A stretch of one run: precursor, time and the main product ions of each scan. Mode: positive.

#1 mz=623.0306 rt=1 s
164.8313  12,
186.9663  12,
325.3400  11,
331.9547  18,
351.9637  14,
393.9758  33,
415.9705  11,
457.9824  10,
475.9887  28,
477.9861  27,
540.0058  100,
541.0074  21,
558.0156  14,
623.0305  57

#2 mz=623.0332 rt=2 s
184.9631  19,
332.9330  14,
351.9590  14,
393.9668  28,
413.9875  17,
455.9843  37,
457.9801  30,
475.9876  19,
477.9884  44,
478.9704  13,
496.0181  14,
540.0063  100,
558.0178  36,
623.0355  83

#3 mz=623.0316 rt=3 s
270.0987  10,
287.9487  12,
331.9480  11,
351.9576  11,
353.9583  16,
393.9678  11,
415.9659  12,
455.9851  19,
475.9937  29,
477.9908  39,
495.9926  10,
540.0048  51,
558.0168  15,
623.0306  100

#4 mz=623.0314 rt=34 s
248.9183  18,
331.9517  22,
351.9614  21,
352.9547  17,
394.9814  16,
413.9735  21,
415.9767  20,
455.9895  25,
475.9885  19,
477.9921  36,
540.0057  80,
541.0121  19,
558.0159  54,
623.0294  100

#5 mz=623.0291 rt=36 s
289.9464  18,
331.9578  25,
349.9712  17,
353.9576  23,
393.9702  18,
413.9738  21,
415.9716  18,
455.9913  24,
457.9866  20,
475.9876  20,
477.9881  48,
540.0093  68,
558.0153  23,
623.0318  100

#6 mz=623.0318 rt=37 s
125.9901  15,
269.9366  15,
287.9487  10,
289.9453  15,
290.0055  9,
329.9494  12,
393.9723  21,
455.9902  18,
477.9864  26,
540.0063  90,
558.0248  31,
570.4186  10,
602.0372  10,
623.0341  100

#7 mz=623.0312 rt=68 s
247.9320  15,
291.9400  19,
331.9580  29,
333.9492  14,
393.9661  26,
475.9909  31,
477.9844  55,
519.9971  17,
540.0026  100,
541.0113  28,
542.0235  17,
558.0178  42,
559.0214  15,
623.0313  93

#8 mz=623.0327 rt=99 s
186.9555  13,
288.9334  17,
331.9531  12,
333.9489  15,
351.9623  12,
393.9704  21,
411.9912  14,
413.9713  16,
455.9879  14,
475.9932  20,
477.9886  32,
540.0038  80,
558.0168  54,
623.0327  100

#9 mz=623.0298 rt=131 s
289.9450  36,
329.9531  30,
331.9541  36,
349.9723  27,
393.9653  64,
413.9795  39,
415.9702  72,
455.9864  27,
475.9912  56,
477.9901  69,
478.9956  27,
540.0079  100,
558.0182  35,
623.0335  100

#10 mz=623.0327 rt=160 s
237.9323  11,
249.0926  11,
308.9369  10,
393.9727  24,
415.9783  11,
431.4248  10,
455.9852  30,
476.0022  18,
476.9966  11,
477.9878  26,
538.0081  12,
540.0093  100,
558.0200  14,
623.0316  51

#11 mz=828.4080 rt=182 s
232.0934  12,
242.1504  15,
244.0948  18,
341.1360  23,
341.2193  13,
368.0053  13,
405.1600  13,
488.1944  100,
489.2029  25,
506.2671  12,
587.2662  34,
604.1501  13,
712.4280  14,
828.4046  13

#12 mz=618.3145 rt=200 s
199.1093  58,
227.0997  40,
228.1406  45,
360.1435  45,
375.1281  47,
390.2204  39,
393.9745  42,
442.3360  38,
455.9844  62,
477.9820  41,
540.0058  100,
558.0129  89,
616.2851  53,
618.3233  41

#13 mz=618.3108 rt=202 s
157.0198  39,
189.0735  35,
224.1469  34,
227.1048  46,
272.1251  63,
312.1530  48,
329.9646  35,
342.1623  48,
348.9485  35,
376.0269  35,
435.9763  36,
477.9918  93,
521.9756  36,
540.0079  100

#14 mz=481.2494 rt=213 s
99.0463  10,
107.0478  11,
121.0831  10,
129.0992  13,
139.0385  14,
157.1541  10,
187.1130  10,
252.1189  100,
253.1228  23,
296.1306  13,
312.1595  11,
334.1328  12,
346.1796  10,
365.1130  11

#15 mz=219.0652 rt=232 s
104.0500  9,
108.9423  9,
130.0627  9,
140.0485  8,
159.0642  8,
162.0841  8,
170.0639  16,
172.0742  7,
174.0310  10,
186.0375  13,
202.0319  100,
203.0390  18,
203.0779  7,
209.1451  9

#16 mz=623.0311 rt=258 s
98.0026  14,
196.0353  14,
245.9434  22,
333.0003  15,
353.9543  18,
393.9757  20,
397.1698  16,
477.9847  58,
540.0068  100,
541.0096  19,
558.0116  36,
574.7853  14,
592.8298  14,
623.0292  97

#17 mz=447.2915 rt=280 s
98.9850  17,
129.1004  13,
136.0870  15,
141.1019  14,
158.0551  15,
176.0436  13,
208.9639  16,
209.0645  14,
210.1055  14,
211.0768  16,
227.1207  13,
244.1448  13,
281.1607  14,
447.2905  100

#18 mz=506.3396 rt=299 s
100.0818  49,
121.0286  46,
126.0996  61,
140.0697  59,
184.1693  50,
217.1431  49,
225.0883  57,
227.1509  62,
243.9960  45,
260.0247  53,
262.1318  51,
301.1411  58,
351.0013  45,
506.3369  100

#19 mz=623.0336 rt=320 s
269.9359  26,
277.9571  21,
331.9436  21,
354.9470  26,
393.9737  27,
413.9754  20,
415.9792  20,
455.9862  57,
458.0042  29,
475.9934  60,
477.9926  40,
540.0078  100,
558.0141  53,
623.0314  71

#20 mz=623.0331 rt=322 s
269.9357  35,
331.9545  20,
351.9576  23,
393.9784  23,
395.9706  22,
455.9886  34,
457.9868  28,
476.9978  20,
477.9843  31,
540.0077  84,
541.0065  18,
558.0181  26,
620.6351  19,
623.0336  100

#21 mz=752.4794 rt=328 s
212.0935  10,
236.0475  12,
244.0891  11,
257.0904  12,
265.2758  11,
266.1522  100,
267.1543  14,
274.7218  11,
284.1622  14,
405.0127  10,
490.6993  10,
545.7938  11,
658.0062  10,
665.9233  11

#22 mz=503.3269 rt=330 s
73.0119  14,
122.0938  16,
168.1376  15,
228.1196  15,
244.1684  79,
245.1737  25,
260.1648  100,
260.9102  15,
261.1682  25,
285.0005  15,
291.1986  23,
334.7259  14,
381.1208  15,
420.1986  14

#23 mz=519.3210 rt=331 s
111.1171  10,
179.1059  10,
247.0453  13,
260.1636  100,
261.1668  9,
293.1217  9,
298.8569  9,
366.1856  10,
394.8836  10,
405.0648  9,
419.2090  10,
439.2726  9,
445.3891  11,
481.1906  9

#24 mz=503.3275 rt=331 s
111.0019  12,
162.0665  10,
163.9751  12,
178.1230  10,
186.0896  10,
189.1009  9,
244.1686  100,
245.1701  10,
260.1651  21,
285.1784  10,
336.8788  11,
409.1358  10,
439.2852  10,
461.9861  11

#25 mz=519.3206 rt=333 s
131.0013  15,
185.1254  10,
236.9737  12,
242.1487  12,
260.1630  100,
261.1647  34,
264.8777  12,
303.9470  11,
316.6574  16,
336.2184  11,
336.9040  12,
353.1196  14,
398.8076  11,
424.9424  13

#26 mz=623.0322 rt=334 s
229.0930  12,
331.9575  19,
333.9583  13,
349.9624  14,
393.9727  19,
413.9743  13,
419.2204  14,
475.9984  35,
477.9870  49,
540.0052  100,
541.0061  13,
558.0269  22,
621.4198  48,
623.0270  68

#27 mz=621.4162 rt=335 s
216.0135  17,
338.0138  20,
349.9550  25,
354.9295  19,
356.9434  18,
394.9659  16,
415.9683  32,
457.9766  17,
475.9960  17,
477.9865  51,
540.0104  94,
541.0065  21,
558.0231  21,
621.4169  100

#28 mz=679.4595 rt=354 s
118.0964  15,
200.9053  11,
213.1398  13,
233.1732  10,
296.8635  12,
365.1060  13,
422.2709  13,
437.1898  13,
438.2107  12,
520.9541  11,
533.2213  13,
622.0443  14,
623.0244  10,
679.4612  100

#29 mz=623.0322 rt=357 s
282.2769  24,
287.9376  20,
289.9435  20,
299.2590  20,
305.0953  17,
307.1888  20,
330.1337  18,
334.9311  22,
393.9791  20,
477.9876  39,
479.9833  20,
497.1006  19,
540.0086  100,
623.0312  57

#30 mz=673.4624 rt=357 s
261.2185  8,
294.1503  8,
315.0430  10,
317.2175  9,
319.2298  18,
340.3170  10,
341.2049  87,
342.2073  16,
359.2162  100,
360.2198  25,
361.2178  10,
361.2458  15,
472.9583  9,
635.4154  10

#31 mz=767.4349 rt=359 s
86.0983  13,
170.9900  11,
233.1578  12,
248.0803  12,
305.9394  14,
316.1021  13,
335.2203  11,
451.1165  14,
453.1876  100,
453.2681  14,
454.1857  40,
455.2551  12,
513.0035  11,
625.0052  11

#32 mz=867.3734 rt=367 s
214.0901  3,
239.1577  3,
437.1909  9,
438.2118  4,
439.2037  3,
451.2270  3,
452.2663  3,
453.1673  100,
453.4550  3,
454.1715  18,
455.1707  11,
456.1690  3,
481.2169  3,
774.0620  3

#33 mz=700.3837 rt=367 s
113.0702  5,
163.1032  6,
179.0661  5,
182.2187  5,
184.0751  13,
270.7170  5,
286.1797  100,
287.1832  23,
288.2627  4,
437.2010  14,
438.1940  6,
533.1254  5,
568.7115  5,
573.1175  5

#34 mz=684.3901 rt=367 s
134.1233  4,
233.2827  3,
268.1705  30,
268.2089  6,
269.1752  5,
270.0764  3,
270.1849  100,
271.1869  20,
272.1934  7,
304.8977  3,
343.1762  3,
437.1951  16,
438.1959  5,
439.2270  3

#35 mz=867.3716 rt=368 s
119.0835  4,
121.8478  6,
198.7753  4,
314.9301  4,
437.1961  12,
438.2009  7,
453.1661  100,
454.1701  42,
454.2580  5,
455.1696  11,
457.2145  4,
489.0449  4,
553.2635  4,
604.5421  5

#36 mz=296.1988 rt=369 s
87.9470  11,
91.0650  10,
105.0784  11,
120.0419  10,
133.0684  11,
135.0791  10,
159.0663  65,
162.1194  10,
168.0781  15,
172.0744  29,
184.0751  100,
185.0813  36,
186.0914  11,
198.0928  13

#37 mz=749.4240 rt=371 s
98.0301  13,
166.9769  17,
184.0719  20,
197.1193  13,
230.0991  13,
280.2679  15,
309.1725  16,
437.1937  100,
437.2397  13,
440.2348  12,
551.0955  12,
567.0665  13,
577.5507  18,
585.1442  14

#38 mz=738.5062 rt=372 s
169.0201  13,
256.1635  12,
277.1439  11,
328.7660  10,
329.3393  11,
437.1923  100,
438.1951  23,
440.2016  18,
459.2805  13,
548.1830  11,
595.2181  11,
644.0303  12,
663.2733  11,
738.5136  32

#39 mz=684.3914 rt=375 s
139.0529  13,
174.0607  12,
227.1090  13,
228.1467  14,
270.1837  65,
272.2001  100,
273.2039  22,
274.2115  11,
289.1804  11,
325.2006  11,
365.0036  11,
414.2744  11,
555.6230  13,
637.4417  11

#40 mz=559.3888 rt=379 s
86.0576  13,
115.0337  12,
115.0742  12,
203.0691  14,
214.0895  12,
245.1395  14,
270.1834  20,
272.2007  47,
273.2059  14,
284.1817  13,
288.1953  100,
289.1971  20,
364.9193  15,
432.3002  12

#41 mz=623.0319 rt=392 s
81.9855  14,
147.9530  15,
283.0215  17,
298.2212  16,
322.2726  49,
393.9690  15,
415.9784  24,
475.9825  22,
477.9883  46,
478.9874  24,
540.0065  81,
541.0061  16,
558.0145  39,
623.0321  100

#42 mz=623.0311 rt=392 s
282.2795  19,
322.2721  100,
331.9544  30,
393.9749  27,
413.9741  18,
415.9720  17,
457.9903  25,
475.9924  27,
539.5696  17,
540.0096  51,
541.0038  18,
558.0277  21,
621.4089  21,
623.0255  98

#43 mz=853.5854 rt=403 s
64.0768  15,
115.0830  17,
117.0876  14,
138.0561  17,
233.1642  14,
245.0871  14,
437.2128  16,
439.2310  13,
452.2028  21,
488.2806  14,
521.2947  15,
709.1016  14,
851.6500  13,
853.5851  100

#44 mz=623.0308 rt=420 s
289.9449  17,
331.9533  23,
393.9731  22,
415.9733  24,
457.9760  17,
477.9894  20,
485.2883  16,
537.8019  16,
540.0087  100,
552.0241  15,
558.0123  37,
559.0132  15,
621.4180  21,
623.0333  46

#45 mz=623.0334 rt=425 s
208.9581  33,
391.9733  26,
393.9757  28,
395.9622  25,
415.9709  27,
455.9858  45,
475.9895  26,
476.9956  28,
477.9862  57,
540.0034  76,
541.0054  52,
558.0111  100,
621.3751  26,
623.0318  83

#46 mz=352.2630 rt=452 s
95.0837  13,
110.0614  14,
125.1415  12,
159.0688  51,
172.0747  91,
173.0811  26,
184.0701  38,
185.1173  15,
198.0869  41,
242.1488  12,
264.2674  47,
282.2252  15,
296.1976  13,
352.2628  100

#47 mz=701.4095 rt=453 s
86.0937  4,
125.0007  4,
184.0737  100,
239.1584  4,
315.1051  22,
333.1171  7,
409.2924  23,
410.2923  4,
503.2476  7,
504.2470  5,
531.2750  4,
555.3484  9,
563.5035  19,
701.4086  64

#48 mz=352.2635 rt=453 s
55.9743  10,
95.0712  10,
125.0004  9,
159.0682  41,
172.0760  58,
173.0801  21,
174.0871  11,
183.0677  13,
184.0749  25,
186.0890  24,
195.0989  22,
199.1027  13,
269.1691  10,
352.2634  100

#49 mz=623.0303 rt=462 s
236.7871  22,
289.9438  31,
310.9283  24,
322.2426  28,
393.9719  30,
413.9771  21,
455.9937  26,
474.0093  22,
476.0152  24,
540.0079  69,
541.0128  31,
619.4332  24,
620.4512  27,
623.0283  100

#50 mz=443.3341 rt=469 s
69.9931  12,
142.9486  11,
162.0487  11,
165.0484  10,
185.1173  11,
237.0441  10,
284.2676  18,
300.2809  11,
301.0360  12,
340.3236  12,
364.3353  11,
393.3168  12,
441.2996  10,
443.3352  100

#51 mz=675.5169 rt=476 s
155.0134  5,
173.0784  5,
288.8792  5,
319.3087  6,
321.2392  100,
322.2437  41,
323.1315  5,
323.2481  7,
375.2458  5,
377.2647  36,
378.2719  12,
379.1670  6,
413.2630  5,
579.5225  5

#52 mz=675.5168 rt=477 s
125.1281  9,
165.1045  9,
185.0712  9,
197.1139  9,
278.2981  8,
319.0317  8,
321.2408  100,
339.1662  9,
342.9143  9,
377.2662  50,
378.2680  10,
394.1883  8,
520.3233  9,
624.4290  8

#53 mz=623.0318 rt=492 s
164.9259  23,
289.9395  32,
321.3476  24,
329.9567  24,
349.9605  23,
455.9828  37,
475.9891  24,
477.9857  24,
519.9972  25,
540.0048  76,
541.0227  29,
558.0181  66,
616.3144  24,
623.0317  100

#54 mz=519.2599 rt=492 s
87.0268  11,
184.0748  9,
230.1325  10,
249.2026  9,
251.0418  9,
253.0489  11,
258.1177  10,
307.1067  9,
309.2411  10,
365.2102  9,
376.3969  9,
474.8277  9,
502.6961  9,
519.2601  100

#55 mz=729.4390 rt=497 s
123.1152  24,
130.0568  17,
153.1262  18,
164.0092  38,
184.0742  54,
308.2845  16,
315.1022  19,
437.3590  16,
531.2751  22,
589.5181  28,
590.5205  25,
591.5347  90,
592.5385  23,
729.4393  100

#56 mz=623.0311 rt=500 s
124.9924  26,
135.1263  24,
251.9935  25,
263.0913  23,
265.2785  27,
269.9321  23,
292.9851  25,
304.3488  27,
351.9547  37,
394.9857  23,
540.0034  88,
541.0086  25,
558.0120  44,
623.0372  100

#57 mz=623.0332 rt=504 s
207.9858  19,
246.9112  19,
307.9530  21,
331.9556  23,
353.9627  21,
372.9767  21,
393.9708  25,
455.9885  21,
475.9933  43,
477.9877  67,
540.0031  71,
558.0195  43,
621.4286  21,
623.0318  100

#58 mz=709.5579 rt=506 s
85.0282  7,
128.1166  8,
184.0727  15,
185.0728  8,
200.1675  7,
211.1335  7,
251.2309  7,
335.1734  7,
350.2755  7,
353.2671  100,
354.2728  9,
378.3357  9,
379.2817  68,
380.2863  10

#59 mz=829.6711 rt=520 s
114.9527  7,
170.9068  6,
184.0728  100,
184.1029  6,
206.0459  6,
256.9595  6,
257.1921  6,
300.8289  6,
465.3541  6,
489.3523  6,
689.6385  14,
690.6417  13,
810.6798  6,
829.6768  9

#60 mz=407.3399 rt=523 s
73.0441  9,
121.1027  8,
125.0023  9,
149.0202  7,
182.0824  12,
184.0721  13,
195.0910  9,
215.9668  8,
234.1756  7,
264.2653  21,
281.1138  10,
335.2710  7,
348.2279  7,
407.3419  100

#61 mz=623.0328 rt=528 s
125.0148  27,
283.2584  100,
292.9278  20,
354.9301  30,
371.9636  20,
381.8235  20,
393.9707  27,
415.9876  20,
437.2792  20,
477.9953  28,
535.4271  21,
540.0045  80,
556.9357  21,
623.0291  70

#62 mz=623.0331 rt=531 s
110.9832  43,
241.9419  40,
264.2683  55,
265.9435  35,
331.9628  42,
339.2841  39,
353.9537  53,
413.9731  61,
475.9908  49,
477.9913  47,
540.0065  81,
541.0060  56,
619.3757  51,
623.0325  100

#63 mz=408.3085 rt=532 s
86.0966  67,
94.0260  100,
121.1315  38,
169.0773  43,
178.1522  51,
182.0846  68,
184.0713  87,
184.0979  48,
223.0680  39,
223.1036  43,
250.1773  65,
251.1775  41,
264.2668  60,
267.1703  42

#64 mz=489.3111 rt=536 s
80.9735  12,
101.0267  12,
102.0663  16,
120.0791  11,
121.1160  12,
189.0904  15,
202.1159  9,
211.0930  9,
212.0934  11,
227.0879  11,
276.1734  10,
287.1252  10,
447.3628  10,
489.3107  100

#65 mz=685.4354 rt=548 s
108.0891  10,
133.0869  10,
175.1342  13,
184.0758  13,
203.1232  11,
233.1792  10,
291.2120  12,
292.2237  10,
327.2294  15,
371.2468  10,
487.3188  19,
547.4681  19,
548.4757  15,
685.4346  100

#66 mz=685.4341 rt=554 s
87.0415  16,
95.0865  15,
111.1107  20,
184.0729  41,
251.2369  16,
263.1946  15,
280.2614  17,
305.2444  17,
327.2340  16,
386.7446  15,
547.4642  23,
556.2220  16,
560.3506  23,
685.4352  100

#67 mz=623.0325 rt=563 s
257.2467  23,
264.2663  51,
291.9420  26,
294.8600  23,
311.2126  21,
327.7940  27,
456.0073  28,
475.9858  48,
477.9902  28,
540.0035  66,
546.3702  22,
558.0121  44,
580.7538  22,
623.0342  100

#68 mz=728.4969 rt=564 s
157.1029  29,
184.0735  42,
184.0983  16,
186.1277  23,
203.1312  19,
244.1641  16,
339.2986  16,
505.3311  19,
589.5203  57,
590.5217  19,
591.5356  100,
685.4354  48,
686.4291  24,
726.4962  28

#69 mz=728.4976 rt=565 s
117.0921  17,
184.0719  33,
185.1118  20,
186.1214  29,
210.1150  17,
214.1364  19,
215.1469  17,
589.5203  64,
591.5357  100,
683.4575  26,
685.4320  93,
686.4407  43,
687.4310  18,
725.5043  21

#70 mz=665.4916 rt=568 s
99.0798  32,
121.1048  19,
123.1170  26,
264.2680  45,
353.2234  24,
409.2594  19,
439.0507  18,
495.2655  37,
496.2665  29,
551.3284  30,
553.3232  19,
607.3945  20,
608.4036  19,
665.4888  100

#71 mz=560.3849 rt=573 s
90.9721  12,
259.2330  13,
291.0807  12,
298.0801  12,
347.1394  50,
348.1429  15,
403.1991  100,
404.2050  15,
431.2014  13,
441.2636  15,
459.2677  25,
460.2749  13,
515.3146  22,
516.3355  14

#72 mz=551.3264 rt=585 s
82.0667  12,
123.1185  11,
226.7437  11,
261.2572  13,
264.2669  55,
265.2704  24,
270.2691  11,
282.2801  20,
316.9656  10,
411.3625  11,
495.4227  10,
501.6720  11,
516.5103  12,
551.3296  100

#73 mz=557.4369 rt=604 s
89.0580  8,
133.0846  7,
145.0969  8,
175.0113  8,
219.1160  7,
264.2602  9,
265.2663  9,
282.2753  8,
312.2970  7,
322.6818  8,
330.9687  8,
347.1609  8,
389.2354  8,
557.4374  100

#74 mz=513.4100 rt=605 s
155.0157  10,
177.1214  10,
181.1120  10,
190.8954  9,
227.1178  10,
252.2431  12,
256.2607  11,
283.8169  11,
336.8055  9,
369.3494  11,
381.8008  12,
388.8548  9,
469.2992  10,
513.4122  100

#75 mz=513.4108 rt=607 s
80.9502  15,
132.0750  16,
135.1124  21,
141.0948  15,
149.1352  18,
167.1413  15,
190.8980  14,
255.2479  16,
256.2607  25,
355.2966  17,
387.2333  13,
472.3656  13,
510.0674  14,
513.4092  100

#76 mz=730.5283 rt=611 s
121.1008  6,
183.2045  6,
184.0728  100,
185.0725  7,
186.0785  9,
230.1353  6,
376.2539  8,
587.4995  21,
589.5087  22,
591.5339  45,
592.5411  20,
593.5490  8,
686.4433  6,
727.4631  8

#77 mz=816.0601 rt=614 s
117.0924  13,
184.0730  100,
186.1191  13,
233.1768  29,
234.1910  15,
244.1599  13,
273.1865  13,
447.2910  12,
616.5891  13,
675.6339  16,
676.6465  13,
812.5479  22,
813.6489  14,
814.5427  13

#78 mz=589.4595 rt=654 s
115.0764  9,
222.1214  9,
242.8450  10,
285.2433  10,
297.2469  9,
306.1514  12,
310.3068  18,
327.3401  9,
475.2994  10,
540.6643  9,
547.4291  9,
571.2873  10,
586.2459  10,
587.5456  100

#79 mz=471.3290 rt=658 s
109.1022  17,
171.0136  11,
226.8904  11,
263.0693  12,
323.0927  14,
336.8132  15,
350.3500  13,
357.1620  14,
405.1810  15,
423.3585  11,
430.3403  13,
469.3741  11,
469.4333  11,
471.3264  100

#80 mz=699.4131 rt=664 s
80.9502  5,
97.0641  6,
101.0985  5,
164.0080  7,
173.1673  6,
184.0762  20,
356.9473  5,
365.7200  5,
396.9873  5,
557.4651  6,
561.4825  6,
563.5314  6,
656.3646  5,
699.4134  100

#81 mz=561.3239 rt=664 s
226.1540  15,
282.2769  35,
299.3037  17,
310.3081  18,
329.9889  13,
457.2873  15,
515.2912  12,
515.3226  22,
533.2713  12,
557.5637  13,
558.8129  12,
559.3758  69,
559.5173  100,
561.3233  44

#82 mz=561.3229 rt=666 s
172.0340  15,
262.2507  13,
282.2796  21,
310.3102  24,
327.3455  16,
346.1689  14,
457.2893  20,
500.5190  13,
515.3162  16,
521.4033  13,
532.2073  15,
559.3806  47,
559.5156  59,
561.3254  100

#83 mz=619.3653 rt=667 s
123.0775  16,
125.0058  14,
168.0654  15,
264.2697  23,
291.9961  18,
477.9789  15,
539.9981  20,
540.0273  23,
558.0189  30,
616.5817  20,
617.4625  19,
617.5065  20,
617.5734  25,
619.3705  100

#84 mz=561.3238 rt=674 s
282.2802  56,
327.3328  13,
393.3241  14,
394.8710  14,
459.3058  13,
502.3166  13,
515.3077  25,
517.4113  16,
531.8306  17,
532.5826  14,
559.3823  65,
559.5151  100,
559.8140  13,
561.3271  43

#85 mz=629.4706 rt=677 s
87.0449  22,
115.0824  14,
175.1447  13,
297.2769  14,
317.2074  50,
319.2046  13,
344.3354  15,
349.2552  16,
373.2375  38,
373.2713  14,
374.2330  19,
428.1677  14,
626.8880  13,
629.4723  100

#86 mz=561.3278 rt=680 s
95.0343  16,
252.2940  17,
261.0196  18,
282.2791  17,
310.3089  20,
395.1525  25,
413.6841  16,
457.2728  18,
499.9016  17,
514.2839  17,
558.6074  16,
559.3808  84,
559.5125  100,
561.3284  88

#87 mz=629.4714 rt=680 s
103.0367  17,
119.9769  19,
124.0809  19,
142.0246  18,
176.1151  18,
181.1202  18,
208.1346  16,
313.2711  32,
317.2065  16,
333.1278  19,
444.3788  16,
537.3657  21,
586.9739  18,
629.4756  100

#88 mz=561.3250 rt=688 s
219.9373  14,
262.2601  18,
282.2802  21,
309.3315  15,
310.3104  32,
384.3555  13,
500.3580  13,
515.3176  38,
556.8593  13,
557.9763  13,
558.4760  14,
559.3742  100,
559.5148  62,
561.3231  80

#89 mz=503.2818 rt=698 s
82.9404  12,
169.0305  15,
173.0915  18,
187.1458  12,
248.2434  14,
336.9915  16,
399.2378  18,
406.4419  11,
457.2725  20,
458.2812  23,
458.4759  12,
501.3444  14,
501.5092  14,
503.2825  100

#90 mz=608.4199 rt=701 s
117.0877  14,
123.0711  12,
195.2154  12,
204.1248  13,
258.1723  12,
279.2412  17,
293.2274  11,
321.2446  12,
354.2716  16,
415.2382  12,
417.2417  12,
605.3272  15,
605.3959  19,
608.4207  100

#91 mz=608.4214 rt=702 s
173.0185  6,
226.9563  7,
250.2489  6,
281.2844  6,
299.0633  8,
370.3476  6,
411.3061  8,
476.3323  6,
561.3685  6,
572.9812  6,
605.3877  6,
605.4330  12,
606.3964  6,
608.4202  100

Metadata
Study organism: Homo sapiens
MS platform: maXis
Preparation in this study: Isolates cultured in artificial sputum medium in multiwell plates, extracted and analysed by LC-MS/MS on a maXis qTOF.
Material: culture
Medium: artificial sputum medium
Data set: CF Strains ASM Media
Keywords: Cystic Fibrosis, isolates, pathogen
